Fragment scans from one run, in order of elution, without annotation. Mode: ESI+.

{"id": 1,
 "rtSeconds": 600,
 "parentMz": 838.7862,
 "mz": [838.7816, 821.7214, 607.5584, 579.5302, 577.5300, 574.4785, 555.4290, 551.5024, 549.5022, 524.4678, 522.4611, 496.4559, 88.1127, 60.0812, 59.0631],
 "intensity": [9999, 207, 133, 1088, 130, 194, 170, 375, 296, 124, 574, 120, 2622, 56, 76]}

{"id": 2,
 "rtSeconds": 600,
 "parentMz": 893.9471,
 "mz": [876.8062, 876.7587, 828.6672, 825.7134, 825.6850, 620.5377, 620.4967, 619.5275, 604.5511, 604.5355, 602.5292, 601.5237, 594.5282, 594.5071, 593.5059, 578.5195, 577.5249, 576.4986, 117.1472, 116.1443, 90.0526, 89.1172, 88.1139],
 "intensity": [594, 2483, 795, 865, 433, 2858, 250, 2311, 247, 370, 985, 369, 1346, 367, 611, 2922, 1025, 301, 2146, 9999, 357, 1418, 6076]}

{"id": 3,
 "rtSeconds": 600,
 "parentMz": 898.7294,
 "mz": [895.8973, 881.7525, 880.7462, 863.7426, 627.5296, 625.5140, 624.5099, 603.5284, 602.5231, 601.5126, 600.5085, 599.5005, 598.4941, 597.4891, 577.5115, 576.5074, 575.4996, 339.2893, 337.2744, 263.2357, 262.2255, 261.2223],
 "intensity": [211, 9352, 573, 946, 288, 260, 224, 4228, 3993, 9999, 7047, 6744, 3954, 1151, 247, 241, 238, 229, 231, 325, 220, 328]}

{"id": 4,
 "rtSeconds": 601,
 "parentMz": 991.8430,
 "mz": [991.8522, 974.6861, 974.6529, 445.1198, 431.0836, 429.0815, 371.0971, 356.0632, 355.0612, 343.0113, 342.0200, 341.0237, 297.0770, 281.0447, 88.1237, 88.1120],
 "intensity": [9999, 2304, 2048, 346, 681, 2717, 3003, 2475, 1854, 608, 303, 909, 1131, 1650, 462, 2903]}

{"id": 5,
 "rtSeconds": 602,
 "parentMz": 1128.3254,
 "mz": [1128.3162, 1111.2765, 577.1307, 503.1080, 429.0881, 415.0370, 400.9892, 369.1190, 355.0677, 341.0223, 295.1080, 281.0527, 267.0016, 221.0866, 207.0317],
 "intensity": [9999, 295, 106, 735, 1587, 74, 57, 207, 1288, 351, 217, 398, 78, 306, 109]}

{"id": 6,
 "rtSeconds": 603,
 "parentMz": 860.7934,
 "mz": [843.7390, 842.8252, 842.7087, 825.7272, 603.5270, 602.5234, 601.5110, 600.5059, 599.5016, 589.5134, 588.5071, 587.4990, 586.4912, 585.4911, 577.5189, 576.5055, 575.4973, 574.4905, 573.4858, 565.5107, 564.5073, 563.4967, 562.4929, 561.4854, 560.4785, 559.4708, 261.2200],
 "intensity": [9518, 936, 428, 1172, 3252, 2306, 7057, 4702, 1467, 1972, 1695, 3792, 2275, 708, 2000, 922, 3056, 2390, 1168, 3583, 3655, 9999, 8319, 6023, 3412, 871, 524]}

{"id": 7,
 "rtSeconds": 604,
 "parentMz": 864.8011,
 "mz": [864.7967, 862.0604, 847.7252, 829.7336, 804.7179, 605.5569, 591.4984, 590.4899, 579.5281, 577.5381, 577.5197, 575.4993, 553.5201, 552.5045, 551.5036, 549.5039, 549.4747, 548.4674, 547.4781, 524.4821, 524.4671, 522.4474, 467.3719, 88.1136, 59.0697],
 "intensity": [9999, 136, 285, 248, 169, 240, 218, 213, 64, 111, 442, 135, 125, 82, 416, 136, 113, 182, 194, 80, 212, 72, 143, 1907, 61]}

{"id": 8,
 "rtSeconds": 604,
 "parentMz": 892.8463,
 "mz": [875.7585, 619.5181, 610.3951, 605.5319, 604.5446, 601.5137, 579.5341, 578.5272, 577.5181, 551.4848, 262.2563, 116.1432, 102.1287, 89.1171, 88.1137],
 "intensity": [1044, 1317, 465, 405, 404, 749, 834, 1244, 2810, 483, 523, 456, 879, 2518, 9999]}

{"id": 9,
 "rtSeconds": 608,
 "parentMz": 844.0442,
 "mz": [826.8184, 825.7380, 601.5375, 573.5262, 572.5987, 563.5058, 549.4828, 546.5546, 544.5407, 544.5215, 252.2725, 250.2557],
 "intensity": [2893, 5783, 1234, 2409, 3611, 8063, 1180, 9999, 6751, 1174, 2397, 5570]}

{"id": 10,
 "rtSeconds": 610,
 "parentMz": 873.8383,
 "mz": [870.9714, 856.7458, 838.7372, 604.5398, 602.5216, 601.5202, 600.5062, 599.5027, 578.5220, 577.5193, 576.5050, 575.5023, 574.4910, 573.4884, 550.4926, 339.2904, 337.2752, 314.2783, 313.2755, 264.2421, 263.2379, 262.2264, 261.2224, 245.2274],
 "intensity": [368, 8669, 1254, 259, 3514, 1612, 9359, 6119, 4418, 2552, 9999, 7435, 5764, 3570, 217, 223, 245, 216, 405, 293, 601, 284, 592, 206]}

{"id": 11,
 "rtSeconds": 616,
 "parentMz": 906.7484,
 "mz": [906.7413, 599.4983, 589.5096, 577.5192, 576.4885, 559.5240, 559.4908, 102.1285, 74.0979],
 "intensity": [4446, 606, 515, 425, 255, 335, 606, 9999, 1332]}

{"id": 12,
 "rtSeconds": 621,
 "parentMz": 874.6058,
 "mz": [857.7573, 839.7419, 603.5330, 601.5174, 577.5175, 575.5016, 573.4873, 313.2741, 265.2530, 263.2373],
 "intensity": [1653, 286, 1235, 9999, 8554, 9698, 264, 201, 218, 368]}

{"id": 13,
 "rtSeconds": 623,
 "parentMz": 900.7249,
 "mz": [897.9123, 883.7722, 865.7633, 627.5342, 605.5468, 603.5312, 601.5162, 599.5024, 577.5190, 575.5037, 339.2903, 265.2532, 263.2375],
 "intensity": [265, 4538, 610, 1130, 523, 7157, 9999, 2418, 715, 497, 557, 452, 525]}

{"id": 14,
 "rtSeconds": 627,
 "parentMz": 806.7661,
 "mz": [806.7646, 789.7317, 789.6974, 771.7159, 589.5602, 563.5383, 561.5271, 550.4836, 547.4922, 547.4697, 547.4232, 537.5330, 537.5078, 535.5104, 533.5051, 533.4846, 521.4647, 519.4456, 509.4932, 507.4846, 85.1036, 57.0737],
 "intensity": [8583, 2040, 554, 411, 718, 3469, 9999, 231, 577, 2225, 346, 686, 457, 5102, 513, 1448, 1295, 1180, 8578, 1539, 364, 224]}

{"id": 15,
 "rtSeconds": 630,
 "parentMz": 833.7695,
 "mz": [833.7607, 605.5576, 588.5543, 588.5372, 577.5162, 562.5498, 561.5259, 560.4937, 551.5049, 551.4772, 549.5139, 549.4733, 538.5212, 536.5051, 535.5231, 265.2568],
 "intensity": [5878, 774, 458, 305, 9999, 746, 745, 447, 5327, 1077, 295, 1106, 657, 1166, 1164, 410]}

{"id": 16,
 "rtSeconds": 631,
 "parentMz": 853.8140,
 "mz": [836.7830, 608.5693, 607.5677, 582.5559, 582.5353, 580.5286, 579.5261, 578.5207, 577.5186, 554.5127, 553.5096, 552.5065, 551.4999, 550.4818],
 "intensity": [267, 388, 401, 237, 213, 8904, 9999, 5371, 1026, 3794, 4827, 3190, 1369, 295]}

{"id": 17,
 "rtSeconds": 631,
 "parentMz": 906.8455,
 "mz": [889.7989, 649.5172, 607.5467, 606.5459, 605.5410, 604.5380, 603.5372],
 "intensity": [689, 304, 6185, 9999, 7177, 2911, 520]}

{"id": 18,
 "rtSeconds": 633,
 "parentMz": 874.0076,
 "mz": [856.8154, 856.7419, 856.7173, 772.6264, 602.5633, 602.5261, 601.5247, 601.5021, 600.5063, 599.5155, 591.5259, 591.5066, 591.4738, 578.5284, 577.5231, 576.5427, 576.5065, 575.5098, 574.6116, 574.5197, 574.4932, 573.4871, 551.5076, 340.2853, 263.2368, 261.2229],
 "intensity": [410, 2757, 889, 390, 459, 2753, 1871, 573, 7251, 3945, 265, 568, 454, 2322, 337, 692, 9999, 5079, 448, 522, 4552, 2367, 439, 345, 581, 604]}

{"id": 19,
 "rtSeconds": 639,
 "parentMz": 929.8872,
 "mz": [926.8576, 912.8098, 894.7999, 656.5699, 655.5663, 634.5859, 633.5825, 632.5698, 631.5679, 630.5536, 629.5515, 628.5396, 627.5355, 606.5546, 605.5507, 604.5387, 603.5359, 602.5232, 601.5198, 600.5085, 599.5042, 580.5399, 579.5351, 578.5245, 577.5200, 339.2907, 289.2544, 265.2541, 263.2383],
 "intensity": [276, 6777, 1091, 1474, 627, 945, 429, 7774, 4126, 9999, 5667, 3839, 1858, 2715, 1538, 3702, 2065, 5447, 3112, 2664, 1483, 392, 239, 906, 563, 327, 286, 213, 253]}

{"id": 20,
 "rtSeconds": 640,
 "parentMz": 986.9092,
 "mz": [986.9092, 969.8257, 603.5312, 102.1285, 88.1136],
 "intensity": [9999, 91, 58, 843, 1349]}

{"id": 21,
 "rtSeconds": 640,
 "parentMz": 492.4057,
 "mz": [492.4016, 419.2304, 411.1078, 363.1804, 102.1283],
 "intensity": [1344, 827, 1229, 1155, 9999]}

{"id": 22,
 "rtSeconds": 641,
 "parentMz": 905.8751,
 "mz": [888.8102, 632.5697, 631.5674, 606.5529, 605.5499, 604.5394, 603.5358, 578.5234, 577.5198, 265.2530],
 "intensity": [802, 4720, 1965, 9999, 6606, 6029, 3347, 4209, 2511, 241]}

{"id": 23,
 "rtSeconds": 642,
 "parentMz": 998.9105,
 "mz": [998.9061, 981.8389, 605.5626, 603.5273, 116.1446, 88.1139],
 "intensity": [9999, 3525, 138, 184, 148, 1489]}

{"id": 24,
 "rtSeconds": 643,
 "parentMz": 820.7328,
 "mz": [820.7380, 577.5356, 577.5193, 577.4944, 575.5002, 563.5071, 549.4883, 547.4699, 535.5004, 523.4931, 523.4663, 522.4417, 521.4620, 521.4440, 240.2717, 211.2046],
 "intensity": [9999, 452, 878, 234, 2871, 4138, 2978, 3535, 226, 334, 2602, 446, 2217, 334, 302, 212]}

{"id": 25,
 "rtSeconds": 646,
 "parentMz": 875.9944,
 "mz": [858.7634, 604.5356, 603.5307, 602.5208, 601.5160, 578.5207, 577.5181, 576.5063, 575.5028, 263.2370],
 "intensity": [1822, 1707, 1021, 9035, 3482, 7387, 3839, 9999, 5282, 262]}

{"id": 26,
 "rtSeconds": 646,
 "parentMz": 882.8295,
 "mz": [882.8260, 865.8085, 609.5610, 608.5596, 607.5549, 606.5535, 605.5530, 583.5460, 582.5435, 581.5336, 580.5302, 579.5269, 578.5201, 577.5143, 554.5038, 553.5025, 552.5057, 551.5043],
 "intensity": [9999, 97, 1271, 1756, 1133, 446, 69, 827, 1531, 2015, 1981, 1449, 531, 81, 56, 72, 71, 64]}

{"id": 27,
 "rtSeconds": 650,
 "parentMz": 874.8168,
 "mz": [857.7497, 603.5343, 601.5192, 577.5195, 576.5063, 575.5034, 263.2381],
 "intensity": [1463, 1689, 8350, 7275, 228, 9999, 229]}

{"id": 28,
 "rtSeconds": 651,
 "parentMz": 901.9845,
 "mz": [884.7762, 628.5414, 604.5372, 603.5340, 602.5219, 601.5179, 600.5081, 599.5026],
 "intensity": [2142, 245, 5231, 2817, 9999, 3613, 537, 208]}

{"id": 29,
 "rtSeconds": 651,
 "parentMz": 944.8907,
 "mz": [927.8356, 857.7391, 673.6140, 671.5995, 659.5975, 657.5806, 647.5974, 645.5818, 643.5648, 631.5662, 629.5500, 619.5671, 617.5502, 603.5341, 601.5211, 591.5327, 589.5193, 575.5034],
 "intensity": [1194, 436, 421, 392, 691, 805, 1141, 9999, 222, 4596, 869, 554, 5456, 2968, 290, 375, 1044, 561]}

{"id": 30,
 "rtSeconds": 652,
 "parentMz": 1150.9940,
 "mz": [1150.9882, 1133.9550, 905.7615, 894.7637, 879.7394, 877.7297, 870.7714, 861.7139, 855.7518, 855.7151, 853.7200, 851.7091, 837.7227, 835.7233, 623.4934, 603.5333, 601.5241, 601.5053, 599.5038, 597.4921, 595.4720, 577.5186, 577.4858, 575.5002, 573.4876, 571.4698, 569.4570, 551.4932, 523.4425, 339.2897, 337.2707, 313.2827, 261.2200, 259.2062, 243.2059],
 "intensity": [9999, 100, 156, 58, 1318, 1600, 57, 103, 362, 91, 2810, 1971, 188, 225, 84, 231, 348, 232, 647, 840, 66, 345, 106, 876, 537, 626, 121, 128, 71, 141, 67, 80, 96, 104, 64]}

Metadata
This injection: run type: pooled QC; method: positive ion mode
Dataset: Metabolomics Workbench ST000675 - GNPS - Effects of rosiglitazone treatment on lipid composition
Repository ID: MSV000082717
